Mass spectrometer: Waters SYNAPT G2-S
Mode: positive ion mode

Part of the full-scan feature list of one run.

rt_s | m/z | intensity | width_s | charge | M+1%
600 | 836.226 | 7.5e2 | 92 | - | -
601 | 392.241 | 7.6e2 | 95 | - | -
604 | 687.191 | 1.2e3 | 102 | - | -
605 | 310.163 | 6.4e2 | 48 | - | -
605 | 236.925 | 6.3e2 | 23 | - | -
606 | 252.141 | 4.0e3 | 75 | - | -
609 | 236.146 | 2.8e3 | 113 | - | -
610 | 168.045 | 8.7e2 | 40 | - | -
611 | 164.089 | 1.0e3 | 25 | - | -
612 | 182.078 | 8.7e2 | 45 | - | -
615 | 762.209 | 9.3e2 | 39 | - | -
615 | 154.084 | 7.2e2 | 40 | - | -
616 | 118.085 | 9.3e2 | 48 | - | -
617 | 612.173 | 6.5e2 | 14 | - | -
620 | 241.269 | 6.1e2 | 7 | - | -
621 | 295.126 | 6.3e2 | 6 | - | -
629 | 310.127 | 8.7e2 | 10 | - | -
629 | 186.103 | 6.2e2 | 48 | - | -
647 | 573.190 | 6.6e2 | 9 | - | -
649 | 612.173 | 7.8e2 | 42 | 1 | 28
663 | 712.370 | 1.1e4 | 5 | 2 | 75
664 | 240.265 | 2.7e3 | 106 | - | -
664 | 659.228 | 6.5e2 | 7 | - | -
666 | 612.177 | 6.5e2 | 11 | - | -
670 | 228.087 | 6.4e2 | 21 | - | -
671 | 281.086 | 9.6e2 | 20 | - | -
672 | 136.929 | 6.8e2 | 23 | - | -
674 | 659.220 | 7.9e2 | 30 | - | -
674 | 745.256 | 7.0e2 | 14 | 1 | 31
675 | 834.228 | 1.8e3 | 74 | - | -
692 | 573.187 | 6.5e2 | 7 | - | -
693 | 762.207 | 6.5e2 | 17 | - | -
695 | 612.173 | 7.3e2 | 35 | - | -
696 | 268.100 | 2.3e3 | 65 | - | -
696 | 665.572 | 1.6e3 | 34 | - | -
696 | 765.631 | 6.2e2 | 10 | - | -
697 | 315.080 | 4.2e3 | 65 | 1 | 20
697 | 253.144 | 9.1e2 | 11 | - | -
697 | 300.109 | 8.9e2 | 20 | - | -
697 | 643.247 | 8.8e2 | 14 | - | -
697 | 729.283 | 8.3e2 | 23 | - | -
698 | 385.141 | 2.3e3 | 72 | - | -
698 | 310.127 | 1.0e3 | 62 | - | -
699 | 265.112 | 1.3e3 | 28 | - | -
699 | 281.086 | 9.8e2 | 27 | 1 | 13
699 | 691.586 | 6.4e2 | 6 | - | -
700 | 487.150 | 1.4e3 | 26 | - | -
701 | 557.212 | 9.8e2 | 67 | 1 | 39
701 | 226.177 | 9.2e2 | 19 | - | -
702 | 136.060 | 2.6e3 | 97 | - | -
704 | 402.092 | 1.7e3 | 63 | - | -
704 | 402.118 | 6.8e2 | 15 | - | -
704 | 666.578 | 6.4e2 | 26 | - | -
706 | 761.209 | 1.2e3 | 47 | - | -
708 | 659.217 | 6.6e2 | 7 | - | -
709 | 486.496 | 1.6e3 | 47 | - | -
709 | 446.128 | 1.2e3 | 39 | 1 | 26
709 | 430.155 | 9.9e2 | 19 | - | -
709 | 745.257 | 6.2e2 | 15 | - | -
710 | 832.229 | 2.3e3 | 47 | - | -
710 | 687.190 | 1.2e3 | 37 | 1 | 31
726 | 687.194 | 9.2e2 | 54 | - | -
730 | 231.063 | 1.3e3 | 36 | - | -
731 | 430.151 | 7.8e2 | 11 | 1 | 38
732 | 359.119 | 2.1e3 | 33 | - | -
732 | 471.176 | 1.4e3 | 61 | - | -
733 | 136.929 | 1.2e3 | 32 | - | -
733 | 430.155 | 1.1e3 | 30 | - | -
733 | 213.070 | 9.4e2 | 31 | - | -
733 | 515.531 | 6.6e2 | 29 | - | -
734 | 375.093 | 2.7e3 | 36 | - | -
735 | 310.163 | 6.7e2 | 7 | - | -
737 | 659.215 | 6.6e2 | 11 | 1 | 51
738 | 299.106 | 5.5e3 | 73 | - | -
738 | 289.067 | 9.9e2 | 28 | - | -
739 | 386.118 | 1.1e3 | 28 | - | -
739 | 666.575 | 6.9e2 | 32 | - | -
740 | 401.115 | 2.5e3 | 72 | 1 | 25
740 | 350.106 | 7.1e2 | 4 | - | -
741 | 168.045 | 1.1e3 | 8 | - | -
741 | 376.095 | 6.9e2 | 25 | - | -
742 | 288.083 | 7.7e2 | 18 | - | -
742 | 224.091 | 7.4e2 | 38 | - | -
745 | 573.186 | 9.5e2 | 32 | - | -
748 | 659.223 | 8.7e2 | 41 | - | -
749 | 446.129 | 1.3e3 | 23 | - | -
750 | 140.000 | 9.3e2 | 91 | - | -
750 | 729.286 | 6.1e2 | 9 | - | -
752 | 810.364 | 8.4e2 | 9 | 1 | 56
752 | 638.293 | 6.4e2 | 22 | - | -
753 | 182.197 | 1.0e3 | 11 | - | -
754 | 115.435 | 2.4e3 | 5 | - | -
754 | 115.261 | 2.1e3 | 8 | - | -
754 | 115.277 | 1.9e3 | 10 | - | -
754 | 115.305 | 1.7e3 | 8 | - | -
754 | 182.054 | 1.4e3 | 4 | - | -
754 | 182.181 | 1.2e3 | 9 | - | -
755 | 115.462 | 3.4e3 | 5 | - | -
755 | 115.392 | 3.3e3 | 5 | - | -
755 | 115.320 | 2.2e3 | 7 | - | -
755 | 115.344 | 2.1e3 | 9 | - | -
755 | 115.352 | 2.1e3 | 8 | - | -
755 | 115.493 | 2.0e3 | 4 | - | -
755 | 115.299 | 1.9e3 | 9 | - | -
755 | 182.173 | 1.8e3 | 9 | - | -
755 | 115.358 | 1.8e3 | 7 | - | -
755 | 182.154 | 1.7e3 | 9 | - | -
755 | 115.286 | 1.6e3 | 10 | - | -
755 | 115.381 | 1.6e3 | 7 | - | -
755 | 182.106 | 1.6e3 | 8 | - | -
755 | 182.127 | 1.5e3 | 4 | - | -
755 | 182.256 | 1.4e3 | 8 | - | -
755 | 115.502 | 1.2e3 | 13 | - | -
755 | 182.217 | 1.2e3 | 5 | - | -
755 | 182.288 | 1.1e3 | 14 | - | -
755 | 182.023 | 1.1e3 | 10 | - | -
755 | 115.243 | 9.1e2 | 9 | - | -
755 | 115.196 | 9.0e2 | 7 | - | -
755 | 182.340 | 8.7e2 | 7 | - | -
755 | 115.532 | 8.7e2 | 12 | - | -
755 | 182.043 | 8.3e2 | 9 | - | -
755 | 115.472 | 8.0e2 | 7 | - | -
755 | 182.937 | 7.9e2 | 8 | - | -
755 | 116.202 | 6.6e2 | 14 | - | -
755 | 116.385 | 6.6e2 | 5 | - | -
755 | 118.408 | 6.5e2 | 9 | - | -
756 | 115.406 | 2.8e3 | 6 | - | -
756 | 115.372 | 2.7e3 | 7 | - | -
756 | 182.189 | 2.3e3 | 8 | - | -
756 | 115.316 | 2.2e3 | 6 | - | -
756 | 182.282 | 2.2e3 | 5 | - | -
756 | 115.387 | 2.0e3 | 5 | - | -
756 | 115.413 | 1.9e3 | 8 | - | -
756 | 182.165 | 1.8e3 | 10 | - | -
756 | 115.910 | 1.6e3 | 11 | - | -
756 | 182.237 | 1.6e3 | 6 | - | -
756 | 115.422 | 1.6e3 | 7 | - | -
756 | 182.265 | 1.5e3 | 7 | - | -
756 | 115.233 | 1.5e3 | 11 | - | -
756 | 182.087 | 1.5e3 | 9 | - | -
756 | 115.449 | 1.4e3 | 9 | - | -
756 | 115.348 | 1.4e3 | 15 | - | -
756 | 115.364 | 1.4e3 | 9 | - | -
756 | 115.457 | 1.3e3 | 8 | - | -
756 | 115.295 | 1.2e3 | 12 | - | -
756 | 114.090 | 1.2e3 | 14 | - | -
756 | 116.612 | 1.2e3 | 8 | - | -
756 | 115.562 | 1.1e3 | 11 | - | -
756 | 115.253 | 8.8e2 | 5 | - | -
756 | 182.250 | 8.5e2 | 10 | - | -
756 | 115.280 | 8.4e2 | 9 | - | -
756 | 115.607 | 8.0e2 | 5 | - | -
756 | 182.098 | 7.4e2 | 9 | - | -
756 | 118.450 | 6.5e2 | 9 | - | -
756 | 115.114 | 6.2e2 | 11 | - | -
756 | 116.333 | 6.1e2 | 11 | - | -
757 | 115.367 | 2.9e3 | 9 | - | -
757 | 115.900 | 2.5e3 | 7 | - | -
757 | 182.245 | 2.0e3 | 5 | - | -
757 | 115.310 | 1.9e3 | 8 | - | -
757 | 182.121 | 1.5e3 | 8 | - | -
757 | 182.226 | 1.4e3 | 8 | - | -
757 | 115.702 | 1.3e3 | 12 | - | -
757 | 115.553 | 1.2e3 | 8 | - | -
757 | 115.483 | 1.2e3 | 7 | - | -
757 | 182.872 | 1.2e3 | 6 | - | -
757 | 114.104 | 1.1e3 | 11 | - | -
757 | 115.889 | 1.1e3 | 9 | - | -
757 | 182.928 | 1.1e3 | 10 | - | -
757 | 115.204 | 1.1e3 | 5 | - | -
757 | 182.112 | 1.0e3 | 9 | - | -
757 | 115.948 | 1.0e3 | 7 | - | -
757 | 115.990 | 1.0e3 | 8 | - | -
757 | 115.268 | 9.5e2 | 11 | - | -
757 | 182.033 | 9.2e2 | 8 | - | -
757 | 181.981 | 8.4e2 | 7 | - | -
757 | 114.061 | 7.8e2 | 8 | - | -
757 | 116.306 | 6.9e2 | 8 | - | -
757 | 182.392 | 6.9e2 | 8 | - | -
757 | 182.575 | 6.6e2 | 13 | - | -
757 | 116.465 | 6.3e2 | 13 | - | -
757 | 114.157 | 6.3e2 | 12 | - | -
758 | 115.708 | 3.1e3 | 8 | - | -
758 | 115.762 | 2.9e3 | 8 | - | -
758 | 115.860 | 2.7e3 | 9 | - | -
758 | 115.829 | 2.6e3 | 7 | - | -
758 | 182.774 | 2.2e3 | 7 | - | -
758 | 182.792 | 2.0e3 | 11 | - | -
758 | 115.924 | 1.9e3 | 8 | - | -
758 | 115.872 | 1.9e3 | 7 | - | -
758 | 115.754 | 1.8e3 | 8 | - | -
758 | 115.726 | 1.8e3 | 8 | - | -
758 | 115.682 | 1.8e3 | 7 | 3 | 38
758 | 182.732 | 1.7e3 | 8 | - | -
758 | 115.817 | 1.7e3 | 9 | - | -
758 | 182.859 | 1.5e3 | 8 | - | -
758 | 182.763 | 1.4e3 | 11 | - | -
758 | 182.992 | 1.2e3 | 9 | - | -
758 | 115.594 | 1.2e3 | 9 | - | -
758 | 115.938 | 1.1e3 | 13 | - | -
